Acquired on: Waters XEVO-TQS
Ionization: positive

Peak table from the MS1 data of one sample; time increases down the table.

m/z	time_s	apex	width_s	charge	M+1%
343.718	462	1.1e7	16	-	-
342.181	462	1.1e7	19	-	-
118.369	462	1.1e7	25	-	-
251.149	465	2.4e7	114	-	-
341.925	465	2.2e7	123	-	-
446.077	465	1.4e7	32	-	-
445.821	465	1.3e7	32	-	-
446.269	465	1.2e7	133	-	-
343.910	465	1.2e7	89	-	-
253.261	465	1.2e7	76	-	-
446.397	465	1.2e7	47	-	-
430.521	465	1.2e7	51	-	-
161.777	465	1.1e7	16	-	-
341.285	465	1.1e7	16	-	-
250.957	468	2.9e7	108	-	-
252.877	468	2.7e7	120	-	-
250.637	468	2.6e7	111	-	-
252.749	468	2.6e7	127	-	-
253.069	468	2.5e7	104	-	-
253.005	468	2.5e7	114	-	-
252.685	468	2.3e7	111	-	-
252.621	468	2.3e7	114	-	-
341.733	468	2.3e7	104	-	-
341.541	468	2.2e7	89	-	-
339.557	468	1.4e7	104	-	-
339.429	468	1.2e7	82	-	-
754.154	468	1.2e7	19	-	-
343.846	468	1.2e7	19	-	-
402.035	468	1.0e7	16	-	-
253.133	471	2.2e7	104	-	-
118.049	471	1.7e7	79	-	-
118.241	471	1.7e7	85	-	-
117.857	471	1.5e7	38	-	-
754.026	471	1.4e7	73	-	-
710.438	471	1.1e7	51	-	-
161.905	471	1.1e7	22	-	-
162.097	471	1.1e7	22	-	-
533.773	475	1.6e7	149	-	-
621.722	475	1.3e7	101	-	-
161.969	475	1.2e7	101	-	-
577.876	478	1.7e7	215	-	-
344.102	478	9.9e6	38	-	-
324.769	481	3.4e7	19	-	-
145.259	481	3.4e7	22	-	-
324.833	481	3.3e7	22	-	-
324.897	481	3.3e7	19	-	-
234.056	481	3.3e7	22	-	-
233.928	481	3.2e7	22	-	-
233.992	481	3.2e7	19	-	-
144.555	481	3.2e7	22	-	-
233.736	481	3.1e7	22	-	-
233.800	481	3.1e7	16	-	-
324.961	481	3.1e7	19	-	-
324.705	481	3.1e7	25	-	-
233.864	481	3.0e7	22	-	-
324.641	481	3.0e7	22	-	-
233.672	481	3.0e7	25	-	-
235.720	481	2.9e7	16	-	-
235.848	481	2.8e7	22	-	-
324.449	481	2.7e7	19	-	-
324.577	481	2.7e7	16	-	-
235.976	481	2.6e7	22	-	-
234.120	481	2.6e7	28	-	-
235.912	481	2.6e7	25	-	-
233.608	481	2.6e7	22	-	-
324.385	481	2.5e7	19	-	-
235.656	481	2.5e7	25	-	-
325.025	481	2.5e7	22	-	-
240.458	481	2.5e7	202	-	-
235.784	481	2.5e7	28	-	-
324.513	481	2.5e7	25	-	-
236.040	481	2.5e7	22	-	-
233.544	481	2.5e7	19	-	-
322.849	481	2.4e7	25	-	-
322.913	481	2.4e7	19	-	-
236.104	481	2.3e7	25	-	-
235.592	481	2.2e7	22	-	-
235.528	481	2.2e7	19	-	-
322.656	481	2.2e7	19	-	-
326.626	481	1.8e7	38	-	-
326.946	481	1.8e7	35	-	-
240.522	481	1.7e7	22	-	-
326.690	481	1.7e7	19	-	-
327.010	481	1.6e7	28	-	-
326.498	481	1.4e7	41	-	-
252.557	484	2.1e7	108	-	-
341.477	484	2.0e7	104	-	-
339.813	484	1.9e7	104	-	-
341.413	484	1.9e7	101	-	-
253.197	484	1.8e7	104	-	-
252.493	484	1.8e7	104	-	-
339.877	484	1.7e7	104	-	-
342.117	484	1.6e7	101	-	-
339.941	484	1.6e7	101	-	-
339.685	484	1.5e7	104	-	-
252.429	484	1.5e7	92	-	-
343.974	484	1.4e7	44	-	-
251.277	484	1.3e7	79	-	-
430.649	484	1.2e7	19	-	-
343.654	484	1.2e7	70	-	-
